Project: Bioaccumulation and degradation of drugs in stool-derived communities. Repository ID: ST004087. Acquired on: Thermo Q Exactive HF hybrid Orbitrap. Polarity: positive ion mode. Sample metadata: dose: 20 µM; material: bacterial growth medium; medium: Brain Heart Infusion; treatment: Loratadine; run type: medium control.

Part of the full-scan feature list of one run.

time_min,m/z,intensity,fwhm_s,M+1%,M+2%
2.91,378.1508,7.2e5,2,-,-
2.91,546.2882,7.1e5,3,-,-
2.91,279.1188,6.8e5,2,-,-
2.91,191.0663,6.6e5,2,-,-
2.91,222.0972,6.2e5,2,-,-
2.91,389.2151,6.2e5,3,-,-
2.91,556.2988,5.7e5,2,64,-
2.91,590.2984,5.1e5,2,-,-
2.91,336.6911,5.0e5,2,-,-
2.91,132.0657,4.6e5,2,-,-
2.91,317.1455,4.4e5,5,-,-
2.91,388.1829,4.0e5,2,-,-
2.91,449.1879,3.8e5,4,-,-
2.91,171.1128,3.7e5,3,-,-
2.91,283.1039,3.2e5,2,-,-
2.91,396.1618,3.2e5,2,-,-
2.91,432.2577,3.0e5,3,-,-
2.91,728.6970,2.9e5,4,-,-
2.92,295.1137,3.8e6,2,10,-
2.92,305.1455,3.1e6,2,12,-
2.92,303.2027,2.9e6,3,14,-
2.92,250.0923,2.4e6,2,-,-
2.92,262.1035,2.3e6,2,-,-
2.92,220.0816,1.9e6,2,-,-
2.92,161.1285,1.8e6,3,-,-
2.92,646.3234,1.5e6,3,182,-
2.92,231.0977,1.4e6,4,-,-
2.92,238.0922,1.4e6,2,-,-
2.92,309.1291,1.1e6,2,-,-
2.92,381.7109,9.5e5,2,44,-
2.92,292.1028,8.5e5,2,-,-
2.92,249.1452,8.1e5,3,-,-
2.92,555.2044,8.0e5,2,-,-
2.92,253.0855,8.0e5,2,-,-
2.92,344.2004,7.8e5,2,-,-
2.92,432.2443,7.3e5,8,-,-
2.92,353.1559,6.6e5,2,-,-
2.92,264.1191,6.2e5,2,-,-
2.92,401.7260,4.3e5,2,-,-
2.92,277.6560,4.1e5,2,-,-
2.92,392.1661,4.0e5,2,-,-
2.92,460.2516,3.8e5,4,-,-
2.92,197.0922,3.5e5,2,-,-
2.92,381.1509,3.2e5,2,-,-
2.92,334.1247,3.0e5,2,-,-
2.93,143.1054,3.4e6,2,-,-
2.93,253.1296,3.3e6,3,11,-
2.93,136.5896,2.2e6,2,-,-
2.93,285.2034,2.0e6,2,-,-
2.93,313.1747,1.0e6,2,-,-
2.93,380.2037,6.8e5,2,-,-
2.93,435.1723,6.5e5,3,-,-
2.93,389.1668,5.9e5,2,-,-
2.93,143.6077,4.4e5,2,-,-
2.93,279.1980,3.2e5,2,-,-
2.94,272.1717,3.8e6,4,13,-
2.94,364.0653,3.6e6,2,-,-
2.94,234.1084,3.2e6,4,9,-
2.94,476.1989,3.0e6,2,21,-
2.94,695.6728,1.3e6,2,73,-
2.94,589.3094,1.2e6,2,67,-
2.94,361.2082,1.2e6,2,-,-
2.94,361.2193,1.1e6,2,-,-
2.94,95.0607,9.7e5,2,-,-
2.94,83.0608,9.5e5,2,-,-
2.94,251.1918,9.0e5,2,-,-
2.94,156.0643,8.3e5,2,-,-
2.94,404.2503,8.2e5,3,-,-
2.94,156.0673,7.3e5,2,-,-
2.94,436.2408,7.0e5,3,-,-
2.94,152.0566,6.9e5,2,-,-
2.94,400.7190,6.2e5,2,-,-
2.94,440.2382,5.0e5,4,-,-
2.94,321.2209,4.8e5,2,-,-
2.94,395.2036,4.5e5,2,-,-
2.94,195.1232,4.2e5,3,-,-
2.94,111.0555,3.8e5,6,-,-
2.94,542.2576,3.6e5,3,-,-
2.94,157.0743,3.5e6,2,-,-
2.94,446.2607,3.1e6,2,25,-
2.94,156.0844,2.2e6,2,-,-
2.94,156.0829,1.7e6,2,-,-
2.94,156.1124,1.7e6,2,-,-
2.94,260.1717,1.3e6,3,-,-
2.94,221.0768,1.1e6,2,-,-
2.94,414.2458,9.4e5,3,-,-
2.94,290.2074,8.9e5,2,-,-
2.94,93.0451,8.5e5,2,-,-
2.94,408.2341,7.1e5,6,-,-
2.94,272.1898,7.0e5,2,-,-
2.94,533.2932,6.3e5,2,-,-
2.94,342.1774,5.2e5,4,-,-
2.94,249.1575,3.8e5,2,-,-
2.95,158.0924,3.4e6,2,-,-
2.95,257.1972,1.8e6,2,-,-
2.95,675.2830,1.6e6,2,-,-
2.95,675.3296,1.5e6,2,-,-
2.95,400.2304,1.5e6,3,-,-
2.95,252.1343,1.1e6,2,-,-
2.95,181.1564,1.0e6,2,-,-
2.95,261.1192,9.6e5,2,-,-
2.95,315.2028,9.4e5,3,-,-
2.95,193.0818,9.3e5,2,-,-
2.95,265.2387,6.4e5,4,-,-
2.95,575.3078,5.8e5,3,-,-
2.95,241.1293,5.1e5,2,-,-
2.95,421.1865,4.4e5,3,-,-
2.96,457.2770,2.5e6,2,23,-
2.96,336.1401,1.4e6,2,-,-
2.96,112.0871,1.3e6,2,-,-
2.96,322.7083,1.1e6,2,-,-
2.96,438.7357,8.9e5,2,-,-
2.96,315.7129,8.8e5,2,-,-
2.96,174.1349,8.3e5,2,-,-
2.96,388.2303,6.6e5,5,-,-
2.96,85.0770,4.5e5,3,-,-
2.96,572.3402,3.9e5,2,-,-
2.96,335.1558,3.6e5,2,-,-
2.96,263.0873,2.2e6,3,-,-
2.96,147.6139,1.4e6,1,-,-
2.96,582.3011,9.3e5,3,72,-
2.96,258.1869,7.6e5,3,-,-
2.96,440.2131,6.9e5,2,-,-
2.96,329.1932,6.4e5,4,-,-
2.96,723.3501,6.1e5,3,-,-
2.96,475.2873,5.3e5,5,-,-
2.96,239.6479,4.0e5,4,-,-
2.96,398.2398,3.8e5,3,-,-
2.96,85.0651,3.5e5,2,-,-
2.96,111.0919,3.2e5,2,-,-
2.97,138.1365,3.0e6,2,-,-
2.97,372.2240,2.1e6,2,20,-
2.97,577.2464,1.7e6,3,-,-
2.97,360.2241,1.5e6,5,-,-
2.97,317.1932,1.5e6,3,-,-
2.97,112.0758,1.1e6,2,-,-
2.97,101.1076,9.5e5,2,-,-
2.97,313.1868,9.4e5,2,-,-
2.97,92.1313,8.7e5,2,-,-
2.97,191.0662,8.3e5,2,-,-
2.97,131.0835,8.0e5,2,-,-
2.97,102.0917,7.6e5,2,-,-
2.97,146.1289,5.0e5,2,-,-
2.98,430.2411,3.9e6,2,13,-
2.98,490.2144,3.6e6,2,19,-
2.98,257.2336,3.5e6,3,20,-
2.98,247.6579,3.2e6,3,-,-
2.98,494.3086,2.8e6,3,24,-
2.98,396.2367,2.6e6,2,55,-
2.98,293.2182,1.9e6,2,-,-
2.98,70.0657,1.6e6,4,-,-
2.98,669.3515,1.2e6,4,63,-
2.98,231.6226,1.1e6,2,-,-
2.98,611.3041,9.0e5,3,64,-
2.98,411.2171,8.7e5,2,-,-
2.98,301.1868,7.0e5,3,-,-
2.98,431.2611,6.7e5,4,-,-
2.98,517.2734,6.6e5,5,-,-
2.98,120.6073,6.3e5,2,-,-
2.98,298.1818,5.3e5,2,-,-
2.98,113.0712,4.7e5,5,-,-
2.98,633.3456,4.3e5,3,-,-
2.98,261.6612,4.2e5,4,-,-
2.98,289.1870,2.6e6,2,-,-
2.98,533.2745,9.9e5,2,-,-
2.98,117.0741,9.0e5,3,-,-
2.98,390.2349,8.9e5,2,-,-
2.98,201.1235,5.4e5,2,-,-
2.98,244.1840,3.2e5,2,-,-
2.99,321.1405,3.2e6,2,-,-
2.99,213.0982,2.7e6,4,-,-
2.99,391.1459,2.7e6,2,-,-
2.99,257.1244,2.2e6,4,-,-
2.99,391.2008,2.0e6,2,-,-
2.99,285.1194,1.6e6,2,-,-
2.99,657.8298,1.4e6,2,-,-
2.99,347.2040,1.3e6,3,-,-
2.99,260.0531,1.1e6,2,-,-
2.99,257.1791,1.1e6,3,-,-
2.99,558.3242,1.0e6,2,-,-
2.99,657.3286,9.7e5,3,-,-
2.99,402.2342,7.3e5,3,-,-
2.99,267.1565,7.2e5,2,-,-
2.99,477.7508,5.8e5,3,-,-
2.99,219.1471,5.4e5,2,-,-
2.99,461.2473,4.8e5,3,-,-
2.99,417.2452,3.9e5,2,-,-
2.99,64.0337,3.8e5,3,-,-
2.99,531.2895,3.3e5,8,-,-
2.99,64.0884,3.1e5,2,-,-
3.00,319.1977,2.5e6,3,-,-
3.00,262.1034,1.7e6,3,-,-
3.00,375.1988,1.5e6,2,-,-
3.00,662.8231,1.4e6,3,70,-
3.00,416.2255,1.2e6,2,-,-
3.00,522.7646,1.0e6,2,77,-
3.00,314.1460,9.5e5,3,-,-
3.00,447.2566,8.4e5,4,-,-
3.00,249.0718,7.8e5,2,-,-
3.00,64.0327,6.7e5,3,-,-
